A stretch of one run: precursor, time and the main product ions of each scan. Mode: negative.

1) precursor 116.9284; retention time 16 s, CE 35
(73.0290 21);(74.0244 5);(99.9255 100);(116.9282 80)

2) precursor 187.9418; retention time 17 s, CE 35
(57.0662 3);(61.9881 46);(68.9272 3);(69.0314 3);(115.0187 3);(134.0745 3);(141.8677 100);(159.8784 28);(168.8814 3)

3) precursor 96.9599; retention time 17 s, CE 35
(58.9649 4);(66.0040 5);(78.9587 46);(79.8883 4);(79.9571 44);(96.9598 100)

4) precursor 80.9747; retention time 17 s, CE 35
(58.7700 91);(62.5027 100);(73.4780 99);(77.8223 93)

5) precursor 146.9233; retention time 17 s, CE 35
(61.9881 100)

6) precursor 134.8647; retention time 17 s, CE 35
(70.0230 9);(89.0239 32);(134.8649 100)

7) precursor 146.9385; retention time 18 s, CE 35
(61.9881 100)

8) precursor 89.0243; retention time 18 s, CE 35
(52.3386 17);(59.5053 18);(60.9700 22);(69.5276 20);(75.1471 19);(89.0241 100)

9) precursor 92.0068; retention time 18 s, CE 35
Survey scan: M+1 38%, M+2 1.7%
(55.9637 93);(57.0286 98);(64.3576 81);(68.5775 100);(89.6277 87)

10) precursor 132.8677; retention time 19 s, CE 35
(59.6987 8);(73.3113 10);(82.7395 10);(83.7379 9);(93.3253 11);(105.7312 10);(126.7832 10);(127.2183 9);(131.0769 9);(132.8675 100)

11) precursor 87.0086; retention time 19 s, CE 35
(50.0314 85);(51.3155 93);(66.3002 94);(70.2011 88);(72.9072 100)

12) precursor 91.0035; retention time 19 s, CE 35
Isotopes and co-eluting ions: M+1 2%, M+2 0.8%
(58.5371 72);(62.3749 84);(65.7903 81);(70.2453 73);(74.2736 100);(82.1954 84)

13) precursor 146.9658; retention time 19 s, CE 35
(61.9881 100)

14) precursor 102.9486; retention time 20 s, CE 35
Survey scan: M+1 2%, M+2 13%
(50.6099 81);(50.9087 91);(53.3295 81);(72.2582 87);(79.3370 94);(79.7294 81);(82.8409 95);(84.0678 85);(89.3873 85);(90.2121 100)

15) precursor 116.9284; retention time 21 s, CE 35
(51.2857 2);(73.0290 6);(99.9255 100);(116.9282 72)

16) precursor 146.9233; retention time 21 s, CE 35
(61.9881 100)

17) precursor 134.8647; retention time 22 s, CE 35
(62.6218 8);(64.8052 8);(65.4580 7);(68.1845 9);(73.3936 8);(79.4947 8);(85.6434 8);(89.0242 41);(89.3545 8);(134.8650 100)

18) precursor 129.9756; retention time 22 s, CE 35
(61.9880 100);(69.9686 2);(122.4063 2)

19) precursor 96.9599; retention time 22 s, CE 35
(78.9587 57);(79.9570 50);(81.0668 5);(96.9597 100)

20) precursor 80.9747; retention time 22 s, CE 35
(54.4875 75);(60.9944 100);(60.9961 82);(64.0085 82);(67.1976 83);(73.1346 76);(76.1915 77);(79.3052 74)

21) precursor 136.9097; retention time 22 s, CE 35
(53.0215 46);(56.0045 44);(74.1079 46);(79.8790 51);(93.0341 100)

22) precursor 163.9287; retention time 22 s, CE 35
(61.9880 87);(64.0252 84);(70.0247 100);(124.8992 82)

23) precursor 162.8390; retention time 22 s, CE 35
(54.9602 27);(57.0357 28);(61.9879 82);(66.0201 28);(73.0893 30);(126.8292 27);(162.8387 100)

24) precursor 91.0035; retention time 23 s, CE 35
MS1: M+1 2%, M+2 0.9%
(50.8633 100);(53.8215 92);(54.0851 94);(61.8122 90);(62.5673 94);(73.9379 93)

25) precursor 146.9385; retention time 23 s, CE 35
(61.9881 100)

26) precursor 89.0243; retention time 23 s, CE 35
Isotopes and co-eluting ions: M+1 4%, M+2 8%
(55.8976 17);(60.3131 18);(67.6472 19);(76.8195 17);(89.0241 100)

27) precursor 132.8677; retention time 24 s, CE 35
(58.7809 8);(65.3547 9);(77.2099 9);(80.3015 8);(83.7003 9);(87.0083 11);(95.7112 9);(132.8676 100)

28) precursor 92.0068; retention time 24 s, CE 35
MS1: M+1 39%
(51.7425 100);(60.5847 92);(63.9940 82);(84.3431 93);(87.6596 78);(89.4244 83)

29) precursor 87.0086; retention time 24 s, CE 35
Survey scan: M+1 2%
(52.1362 85);(68.3881 100);(70.5548 94);(76.2640 83);(81.7585 90);(87.0081 90)

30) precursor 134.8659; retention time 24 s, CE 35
(86.1126 11);(89.0240 33);(94.0765 10);(98.9426 9);(102.0064 9);(122.9656 11);(134.8649 100)

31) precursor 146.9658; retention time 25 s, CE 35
(61.9881 100)

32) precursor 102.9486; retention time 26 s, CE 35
(50.4374 86);(51.1223 100);(52.5064 84);(60.7339 81);(74.7538 86);(83.7501 88);(96.2075 81)

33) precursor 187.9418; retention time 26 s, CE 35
(61.9881 40);(63.9336 5);(125.0967 5);(125.8725 5);(140.1540 5);(141.8678 100);(159.8785 23)

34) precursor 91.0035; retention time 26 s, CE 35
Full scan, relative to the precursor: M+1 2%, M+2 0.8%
(52.6933 91);(52.9633 81);(55.7422 84);(70.2832 100);(71.2888 85);(71.4269 89);(73.4307 81);(74.1722 90)

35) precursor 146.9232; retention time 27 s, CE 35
(61.9881 100)

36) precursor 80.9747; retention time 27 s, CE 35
(50.6362 85);(53.6023 97);(57.8204 85);(58.3571 100);(64.8156 86);(71.1205 88);(78.8003 89)

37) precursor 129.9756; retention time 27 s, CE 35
(51.4202 2);(61.9881 100);(66.9009 2);(80.4186 2);(93.1484 2);(93.2481 2)

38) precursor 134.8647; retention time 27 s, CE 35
(55.8983 8);(58.0280 8);(78.0209 10);(83.9073 11);(89.0240 35);(134.8651 100)

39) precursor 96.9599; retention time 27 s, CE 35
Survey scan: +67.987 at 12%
(62.0870 5);(69.0698 5);(78.9587 54);(79.9571 48);(96.9598 100)

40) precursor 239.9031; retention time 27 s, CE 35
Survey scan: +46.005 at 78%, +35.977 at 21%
(63.7558 83);(64.4834 76);(65.9605 75);(66.1410 100);(70.5280 90);(89.5789 81);(102.2041 88);(126.6111 80);(161.5498 84)

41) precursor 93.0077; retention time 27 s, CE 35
(55.1208 80);(55.8683 82);(60.3532 87);(63.3274 89);(66.8270 86);(69.9219 99);(70.6520 100);(70.8031 92);(80.3277 82)

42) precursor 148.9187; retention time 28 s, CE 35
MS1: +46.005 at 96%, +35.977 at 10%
(54.9680 39);(57.1650 48);(58.3274 59);(61.9880 100);(63.7543 45);(63.9922 94);(81.1556 53);(141.6915 45)

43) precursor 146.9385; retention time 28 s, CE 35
(61.9881 100)

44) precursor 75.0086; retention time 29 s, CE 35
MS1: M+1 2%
(53.8423 7);(75.0085 100)

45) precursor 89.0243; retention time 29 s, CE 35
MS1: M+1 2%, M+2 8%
(56.1462 14);(82.0301 14);(84.5947 14);(86.0167 14);(89.0241 100)

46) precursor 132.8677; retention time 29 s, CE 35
(64.9611 15);(73.0557 14);(82.8786 15);(87.0083 15);(115.9201 16);(126.0272 15);(132.8675 100)

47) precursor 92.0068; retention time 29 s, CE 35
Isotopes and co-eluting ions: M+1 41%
(51.7286 87);(61.0429 95);(62.1245 94);(76.5823 89);(79.1778 100);(83.6487 100);(88.3041 98)

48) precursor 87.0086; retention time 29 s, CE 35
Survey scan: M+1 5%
(54.0319 91);(61.0241 98);(74.8822 100);(87.0082 90)

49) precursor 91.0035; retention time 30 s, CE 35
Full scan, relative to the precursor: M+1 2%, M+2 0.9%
(59.9366 84);(59.9882 92);(60.9436 99);(75.0772 100)

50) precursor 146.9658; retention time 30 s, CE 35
(61.9881 100)

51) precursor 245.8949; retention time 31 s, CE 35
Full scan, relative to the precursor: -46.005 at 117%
(50.5189 49);(50.8273 42);(61.9880 100);(66.0795 42);(117.3433 48);(119.6596 44);(123.8686 44);(126.2386 51);(150.3472 46)

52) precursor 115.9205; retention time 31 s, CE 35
(60.9459 19);(97.9309 21);(99.9254 100);(115.9202 45)

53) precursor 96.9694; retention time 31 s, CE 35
(58.4209 8);(62.5514 8);(67.6229 8);(70.6406 8);(78.8275 8);(78.9588 100);(79.9571 94);(80.5454 10);(83.7012 8)

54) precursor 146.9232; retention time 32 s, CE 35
(61.9881 100)

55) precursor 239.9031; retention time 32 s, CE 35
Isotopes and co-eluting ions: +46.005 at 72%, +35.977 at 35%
(50.2593 27);(58.2133 22);(89.7665 28);(99.2981 22);(104.4286 24);(133.1926 22);(146.4086 25);(169.1577 26);(173.5547 100);(236.1190 24)

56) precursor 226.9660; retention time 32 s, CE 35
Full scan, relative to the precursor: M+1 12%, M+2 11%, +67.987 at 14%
(70.9985 4);(86.9934 12);(93.9087 2);(102.9884 42);(114.9882 4);(130.9833 100);(137.8985 3);(152.9174 4);(158.9783 46);(180.9121 3)

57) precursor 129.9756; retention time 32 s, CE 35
(53.4398 3);(61.9881 100);(66.7884 4);(73.3041 3);(94.4110 4);(95.2782 5);(99.8318 3);(117.3752 3);(123.6824 3);(127.1927 4)

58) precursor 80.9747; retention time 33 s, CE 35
(54.7012 92);(55.0789 87);(55.2869 90);(55.8454 88);(69.6604 87);(78.1637 100)

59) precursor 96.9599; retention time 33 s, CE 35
(61.0161 6);(67.9582 6);(68.9934 5);(78.9587 56);(79.9571 61);(87.0144 6);(96.9598 100)

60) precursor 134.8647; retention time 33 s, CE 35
(54.0575 15);(59.0172 14);(66.0864 16);(89.0239 77);(102.0340 19);(134.8651 100)

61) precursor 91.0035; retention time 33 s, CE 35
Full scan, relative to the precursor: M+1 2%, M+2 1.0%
(66.9422 100);(69.3096 97);(72.8737 89);(74.0800 95);(74.7519 97)

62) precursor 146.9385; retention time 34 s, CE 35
(51.6241 4);(60.8048 6);(61.9880 100);(74.9698 5);(90.3382 4);(139.9271 5)

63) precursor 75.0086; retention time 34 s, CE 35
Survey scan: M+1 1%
(52.1980 12);(54.9940 13);(60.0261 12);(65.3282 13);(75.0085 100)

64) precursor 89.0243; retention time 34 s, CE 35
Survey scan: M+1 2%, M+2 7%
(51.7314 20);(58.3785 18);(65.7773 21);(69.5404 19);(75.7864 20);(89.0241 100)

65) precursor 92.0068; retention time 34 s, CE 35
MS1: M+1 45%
(51.3560 69);(51.4516 69);(59.8781 68);(67.5557 85);(72.0051 80);(73.3576 85);(73.7142 100)

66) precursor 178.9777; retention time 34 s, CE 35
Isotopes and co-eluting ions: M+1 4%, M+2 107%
(59.9835 29);(60.9979 29);(63.0331 28);(90.9976 100);(95.8735 31);(117.0872 29);(128.9247 31);(134.9876 90)

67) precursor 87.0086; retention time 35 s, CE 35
(53.6014 94);(53.8523 93);(59.5406 93);(59.9049 96);(61.7530 100);(75.1891 99)

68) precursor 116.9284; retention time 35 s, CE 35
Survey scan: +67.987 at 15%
(56.4207 6);(58.5165 7);(63.1447 8);(69.6619 7);(73.0290 21);(90.4022 7);(99.9255 100);(116.9283 72)

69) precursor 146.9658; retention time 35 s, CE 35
(61.9881 100);(77.9200 88);(87.1046 83);(94.9960 89);(128.1342 100)

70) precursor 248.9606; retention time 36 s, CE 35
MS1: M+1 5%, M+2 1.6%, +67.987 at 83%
(112.9853 100)

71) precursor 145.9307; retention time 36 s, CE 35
(51.8309 99);(53.5888 85);(53.6306 84);(78.9153 82);(85.7076 100);(104.7065 84);(113.3974 82);(123.6553 84);(131.1788 81);(137.1125 93)

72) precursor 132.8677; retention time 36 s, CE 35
(66.0907 42);(75.0083 65);(77.8839 44);(78.9586 76);(87.0083 41);(89.0246 45);(96.9691 67);(132.8675 100)

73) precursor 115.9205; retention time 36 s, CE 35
(51.6485 91);(61.3556 89);(72.0449 100)

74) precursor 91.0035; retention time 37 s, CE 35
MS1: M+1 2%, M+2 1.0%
(51.0936 95);(54.6502 91);(57.0061 85);(60.0893 76);(60.6763 82);(64.9152 93);(68.8391 100);(69.5770 89);(74.7960 86)

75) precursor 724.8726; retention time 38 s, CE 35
(92.9277 100);(94.9248 71);(102.9565 25);(150.8863 20);(152.8833 15);(208.8448 19);(210.8422 29);(266.8035 22);(268.8007 45);(270.7976 19)

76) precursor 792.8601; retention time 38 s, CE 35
(92.9277 100);(94.9247 51);(102.9564 23);(150.8862 19);(152.8834 14);(208.8448 18);(210.8420 24);(266.8036 26);(268.8007 57);(270.7979 22)

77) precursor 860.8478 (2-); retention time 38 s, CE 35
(92.9277 100);(94.9247 67);(102.9563 15);(173.5554 19);(208.8449 18);(210.8420 23);(266.8041 28);(268.8005 57);(270.7975 41);(328.7562 16)

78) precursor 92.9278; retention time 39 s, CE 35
(92.9277 100)

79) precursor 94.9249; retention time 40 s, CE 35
(59.0176 1);(74.9448 1);(94.9247 100)

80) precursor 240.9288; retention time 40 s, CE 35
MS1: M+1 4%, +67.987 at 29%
(92.9277 100);(96.9217 11);(97.9609 6);(104.9534 6);(108.9014 14);(216.8767 6)

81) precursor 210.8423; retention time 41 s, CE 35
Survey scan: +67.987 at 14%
(92.9277 100);(94.9248 99)

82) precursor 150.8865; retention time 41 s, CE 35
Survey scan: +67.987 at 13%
(92.9277 100)

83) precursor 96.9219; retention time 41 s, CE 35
(78.9587 100);(96.9218 5)

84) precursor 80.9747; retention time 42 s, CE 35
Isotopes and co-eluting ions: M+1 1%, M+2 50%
(57.0669 45);(61.9504 41);(80.9745 100)

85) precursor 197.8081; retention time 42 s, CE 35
(160.8418 39);(162.8388 100);(197.8077 32)

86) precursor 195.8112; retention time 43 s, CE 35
(158.8464 2);(160.8418 100);(195.8107 23)

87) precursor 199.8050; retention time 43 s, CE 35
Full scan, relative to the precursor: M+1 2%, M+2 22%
(162.8388 100);(164.8358 88);(199.8047 44)

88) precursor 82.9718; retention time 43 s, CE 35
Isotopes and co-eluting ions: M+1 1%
(71.7126 52);(73.3164 50);(77.0705 52);(82.9715 100)

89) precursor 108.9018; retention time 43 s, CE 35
(61.9881 100);(81.3847 8);(88.6372 8);(90.1605 9)

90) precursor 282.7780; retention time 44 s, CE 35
(61.9879 34);(66.9394 22);(78.9586 100);(96.9692 69);(102.0555 66);(146.0453 74);(150.0099 36);(196.0952 24);(230.0223 54);(253.8589 26)

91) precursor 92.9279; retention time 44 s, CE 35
(84.1257 7);(86.1939 10);(88.1546 8);(92.9278 100);(92.9308 15)

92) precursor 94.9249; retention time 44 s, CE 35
(75.0501 14);(79.9568 52);(94.9248 100)

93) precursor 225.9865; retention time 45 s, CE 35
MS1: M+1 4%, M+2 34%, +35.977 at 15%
(59.0438 4);(78.9186 7);(78.9586 17);(91.9116 15);(92.9195 4);(100.0400 31);(135.9014 11);(140.0325 8);(168.0275 100);(190.8616 5)

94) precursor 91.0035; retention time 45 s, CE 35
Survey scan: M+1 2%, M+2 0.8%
(53.5952 83);(54.2167 80);(55.3032 100);(57.9590 79);(58.2540 92);(71.8915 84);(72.8098 96);(87.2006 87)

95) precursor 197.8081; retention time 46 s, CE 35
(160.8418 39);(162.8387 100);(197.8076 31)

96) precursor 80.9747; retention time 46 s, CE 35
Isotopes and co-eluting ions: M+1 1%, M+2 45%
(53.0114 87);(66.1961 97);(69.3840 100)

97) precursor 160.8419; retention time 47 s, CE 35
(55.9234 8);(66.8852 8);(71.0134 16);(85.9300 8);(87.0083 15);(92.9275 28);(99.0084 15);(113.0393 8);(131.8852 8);(160.8418 100)

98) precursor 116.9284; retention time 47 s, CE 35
(73.0291 6);(99.9255 100);(116.9282 79)

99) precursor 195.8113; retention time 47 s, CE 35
(160.8418 100);(195.8106 22)

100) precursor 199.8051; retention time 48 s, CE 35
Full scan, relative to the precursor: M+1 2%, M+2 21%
(162.8387 100);(164.8358 91);(199.8047 45)

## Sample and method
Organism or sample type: Vibrio cholerae
MS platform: Thermo Fusion Orbitrap
This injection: material: bacterial cells; method: rp neg; strain: N16961 background; sample source: Bacterial origin; factor: mutanat
Study: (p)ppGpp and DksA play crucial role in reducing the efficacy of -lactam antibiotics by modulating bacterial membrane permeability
